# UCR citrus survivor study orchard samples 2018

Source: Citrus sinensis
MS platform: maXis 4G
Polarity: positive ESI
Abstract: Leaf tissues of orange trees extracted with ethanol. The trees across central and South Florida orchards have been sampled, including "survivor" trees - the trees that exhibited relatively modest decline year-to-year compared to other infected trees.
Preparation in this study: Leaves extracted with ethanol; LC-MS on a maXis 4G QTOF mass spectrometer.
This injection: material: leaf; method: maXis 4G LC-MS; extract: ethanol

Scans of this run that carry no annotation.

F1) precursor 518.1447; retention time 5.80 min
pico m/z 231.0522, int. 7
pico m/z 259.0965, int. 11
pico m/z 273.0639, int. 20
pico m/z 274.0717, int. 100
pico m/z 275.0739, int. 14
pico m/z 518.1432, int. 9

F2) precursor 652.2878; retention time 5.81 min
pico m/z 267.0645, int. 3
pico m/z 323.1471, int. 12
pico m/z 333.2033, int. 4
pico m/z 340.1238, int. 3
pico m/z 369.1310, int. 100
pico m/z 370.1347, int. 21
pico m/z 371.1351, int. 3

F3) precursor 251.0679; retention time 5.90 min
pico m/z 77.0372, int. 9
pico m/z 87.0457, int. 12
pico m/z 93.0672, int. 10
pico m/z 95.0479, int. 24
pico m/z 97.0640, int. 14
pico m/z 99.0431, int. 12
pico m/z 105.0328, int. 11
pico m/z 113.0602, int. 13
pico m/z 123.1161, int. 11
pico m/z 135.0707, int. 10
pico m/z 138.0131, int. 15
pico m/z 149.1286, int. 25
pico m/z 150.0221, int. 10
pico m/z 151.1183, int. 14
pico m/z 159.0312, int. 10
pico m/z 162.0296, int. 21
pico m/z 183.8506, int. 17
pico m/z 187.1495, int. 6
pico m/z 193.1192, int. 13
pico m/z 195.0643, int. 31
pico m/z 196.1137, int. 10
pico m/z 201.0364, int. 12
pico m/z 204.0160, int. 9
pico m/z 235.1633, int. 17
pico m/z 245.0692, int. 11
pico m/z 249.0507, int. 16
pico m/z 249.1731, int. 12
pico m/z 251.0657, int. 100

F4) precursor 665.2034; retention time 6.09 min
pico m/z 81.0309, int. 4
pico m/z 163.1462, int. 13
pico m/z 193.0858, int. 4
pico m/z 203.1765, int. 5
pico m/z 213.0566, int. 4
pico m/z 221.1888, int. 7
pico m/z 223.0996, int. 5
pico m/z 227.1213, int. 4
pico m/z 250.2473, int. 5
pico m/z 258.0869, int. 4
pico m/z 280.2635, int. 6
pico m/z 281.0549, int. 5
pico m/z 281.0832, int. 5
pico m/z 288.0835, int. 7
pico m/z 297.0762, int. 6
pico m/z 297.1079, int. 7
pico m/z 313.0387, int. 5
pico m/z 336.1292, int. 6
pico m/z 337.1381, int. 26
pico m/z 338.1433, int. 6
pico m/z 345.2403, int. 7
pico m/z 403.0638, int. 5
pico m/z 403.1753, int. 7
pico m/z 411.1041, int. 100
pico m/z 412.1144, int. 15
pico m/z 412.7505, int. 4
pico m/z 416.1274, int. 5
pico m/z 417.0844, int. 4
pico m/z 426.1307, int. 9
pico m/z 433.1440, int. 6
pico m/z 435.1548, int. 4
pico m/z 437.1941, int. 11
pico m/z 440.1142, int. 5
pico m/z 450.1537, int. 5
pico m/z 451.2265, int. 5
pico m/z 615.1565, int. 8

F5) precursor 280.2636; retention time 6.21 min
pico m/z 81.0323, int. 2
pico m/z 82.0635, int. 6
pico m/z 88.0411, int. 3
pico m/z 91.0525, int. 2
pico m/z 93.0547, int. 2
pico m/z 95.0850, int. 2
pico m/z 96.0863, int. 3
pico m/z 97.1005, int. 2
pico m/z 107.0461, int. 2
pico m/z 109.1029, int. 4
pico m/z 111.1165, int. 2
pico m/z 112.0835, int. 3
pico m/z 114.0878, int. 2
pico m/z 119.0918, int. 2
pico m/z 121.1021, int. 3
pico m/z 125.0205, int. 2
pico m/z 128.0632, int. 3
pico m/z 134.0997, int. 3
pico m/z 136.9328, int. 5
pico m/z 154.9401, int. 6
pico m/z 163.0767, int. 2
pico m/z 180.0790, int. 3
pico m/z 186.9298, int. 2
pico m/z 189.0872, int. 2
pico m/z 215.0923, int. 3
pico m/z 222.0566, int. 3
pico m/z 237.2217, int. 2
pico m/z 241.9733, int. 2
pico m/z 248.1087, int. 3
pico m/z 250.2593, int. 7
pico m/z 251.1030, int. 2
pico m/z 261.2242, int. 2
pico m/z 262.2530, int. 6
pico m/z 262.2990, int. 3
pico m/z 265.2124, int. 3
pico m/z 280.2644, int. 100

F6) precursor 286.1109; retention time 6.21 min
pico m/z 80.0233, int. 1
pico m/z 97.9901, int. 1
pico m/z 106.0511, int. 1
pico m/z 114.0632, int. 1
pico m/z 116.0563, int. 1
pico m/z 157.0688, int. 1
pico m/z 179.0329, int. 1
pico m/z 179.9337, int. 1
pico m/z 183.0659, int. 2
pico m/z 200.0702, int. 2
pico m/z 213.0472, int. 1
pico m/z 218.0859, int. 1
pico m/z 225.0748, int. 3
pico m/z 227.9324, int. 1
pico m/z 228.0689, int. 4
pico m/z 229.0828, int. 4
pico m/z 235.0424, int. 1
pico m/z 241.0686, int. 4
pico m/z 242.0765, int. 4
pico m/z 243.0821, int. 5
pico m/z 255.0458, int. 2
pico m/z 255.0889, int. 1
pico m/z 256.0631, int. 2
pico m/z 257.0723, int. 1
pico m/z 262.0419, int. 1
pico m/z 265.0685, int. 1
pico m/z 266.0636, int. 2
pico m/z 267.0347, int. 2
pico m/z 270.0400, int. 1
pico m/z 270.0757, int. 25
pico m/z 271.0833, int. 31
pico m/z 271.1419, int. 1
pico m/z 272.0830, int. 4
pico m/z 273.0655, int. 5
pico m/z 275.0845, int. 2
pico m/z 286.1083, int. 100

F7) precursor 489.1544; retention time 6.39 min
pico m/z 147.0435, int. 7
pico m/z 175.0385, int. 22
pico m/z 187.0392, int. 15
pico m/z 189.0549, int. 4
pico m/z 191.0345, int. 4
pico m/z 203.0310, int. 5
pico m/z 203.0708, int. 64
pico m/z 204.0715, int. 6
pico m/z 217.0513, int. 4
pico m/z 227.0690, int. 5
pico m/z 229.0864, int. 7
pico m/z 242.0810, int. 16
pico m/z 243.0883, int. 3
pico m/z 245.0812, int. 100
pico m/z 246.0847, int. 13
pico m/z 259.0964, int. 18
pico m/z 265.0866, int. 5
pico m/z 325.2412, int. 9

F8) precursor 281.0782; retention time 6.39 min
pico m/z 81.0698, int. 3
pico m/z 91.0530, int. 3
pico m/z 119.0835, int. 3
pico m/z 129.0225, int. 3
pico m/z 131.0493, int. 5
pico m/z 135.0832, int. 7
pico m/z 153.1695, int. 4
pico m/z 160.1103, int. 1
pico m/z 172.0099, int. 4
pico m/z 174.9437, int. 1
pico m/z 177.0567, int. 5
pico m/z 179.1124, int. 4
pico m/z 181.0870, int. 6
pico m/z 184.0831, int. 3
pico m/z 187.1126, int. 3
pico m/z 191.1834, int. 2
pico m/z 199.0850, int. 4
pico m/z 200.0651, int. 3
pico m/z 209.0798, int. 5
pico m/z 212.1142, int. 4
pico m/z 214.0718, int. 2
pico m/z 219.1039, int. 3
pico m/z 221.1446, int. 3
pico m/z 222.0397, int. 3
pico m/z 229.0889, int. 7
pico m/z 236.1598, int. 5
pico m/z 239.0937, int. 3
pico m/z 249.0376, int. 3
pico m/z 255.0680, int. 5
pico m/z 261.1366, int. 4
pico m/z 263.1205, int. 4
pico m/z 263.2161, int. 3
pico m/z 273.0768, int. 6
pico m/z 277.0317, int. 2
pico m/z 281.0794, int. 100

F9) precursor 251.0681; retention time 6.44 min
pico m/z 115.0517, int. 5
pico m/z 126.0599, int. 4
pico m/z 137.0594, int. 4
pico m/z 149.0197, int. 5
pico m/z 150.0296, int. 6
pico m/z 162.0439, int. 6
pico m/z 172.1249, int. 8
pico m/z 176.1050, int. 5
pico m/z 178.0694, int. 6
pico m/z 180.0797, int. 7
pico m/z 196.1119, int. 6
pico m/z 201.1192, int. 4
pico m/z 205.1252, int. 7
pico m/z 207.1101, int. 9
pico m/z 207.1603, int. 7
pico m/z 214.0683, int. 6
pico m/z 222.1275, int. 5
pico m/z 232.1379, int. 3
pico m/z 234.0889, int. 5
pico m/z 234.1269, int. 17
pico m/z 235.1318, int. 19
pico m/z 251.0695, int. 100

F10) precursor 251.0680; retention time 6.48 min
pico m/z 79.0518, int. 9
pico m/z 85.0629, int. 8
pico m/z 114.0165, int. 10
pico m/z 123.0432, int. 8
pico m/z 123.1179, int. 11
pico m/z 135.0453, int. 9
pico m/z 135.1123, int. 10
pico m/z 149.0156, int. 7
pico m/z 177.1601, int. 10
pico m/z 179.0998, int. 6
pico m/z 181.0861, int. 4
pico m/z 182.0882, int. 6
pico m/z 194.0209, int. 7
pico m/z 195.0632, int. 14
pico m/z 200.0524, int. 7
pico m/z 210.0940, int. 12
pico m/z 218.0717, int. 7
pico m/z 220.1160, int. 5
pico m/z 234.1268, int. 11
pico m/z 235.1693, int. 9
pico m/z 245.1270, int. 9
pico m/z 248.1441, int. 9
pico m/z 251.0674, int. 100

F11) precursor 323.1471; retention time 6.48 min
pico m/z 79.0487, int. 2
pico m/z 87.0242, int. 3
pico m/z 98.1034, int. 2
pico m/z 105.0682, int. 4
pico m/z 142.0230, int. 2
pico m/z 159.1130, int. 3
pico m/z 167.0897, int. 3
pico m/z 193.0645, int. 2
pico m/z 199.1500, int. 3
pico m/z 201.1647, int. 4
pico m/z 210.0701, int. 4
pico m/z 211.0800, int. 10
pico m/z 213.0538, int. 6
pico m/z 215.0502, int. 3
pico m/z 233.1439, int. 5
pico m/z 239.0690, int. 5
pico m/z 241.0480, int. 4
pico m/z 243.1057, int. 4
pico m/z 247.1522, int. 3
pico m/z 251.1001, int. 4
pico m/z 255.0603, int. 5
pico m/z 257.1903, int. 3
pico m/z 271.0959, int. 5
pico m/z 276.1815, int. 3
pico m/z 281.0774, int. 62
pico m/z 281.1583, int. 2
pico m/z 282.0884, int. 9
pico m/z 283.0869, int. 3
pico m/z 285.1110, int. 8
pico m/z 294.0776, int. 26
pico m/z 295.0782, int. 4
pico m/z 299.0898, int. 10
pico m/z 321.1440, int. 6
pico m/z 321.2031, int. 20
pico m/z 321.2370, int. 3
pico m/z 323.1446, int. 100

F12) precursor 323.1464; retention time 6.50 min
pico m/z 227.0675, int. 3
pico m/z 250.0842, int. 4
pico m/z 256.0572, int. 3
pico m/z 266.0785, int. 6
pico m/z 268.0616, int. 15
pico m/z 269.0648, int. 3
pico m/z 281.0779, int. 14
pico m/z 282.0795, int. 4
pico m/z 291.0892, int. 6
pico m/z 292.0966, int. 4
pico m/z 294.0761, int. 100
pico m/z 295.0785, int. 20
pico m/z 306.1106, int. 4
pico m/z 308.0893, int. 5
pico m/z 309.1001, int. 5
pico m/z 323.1446, int. 36
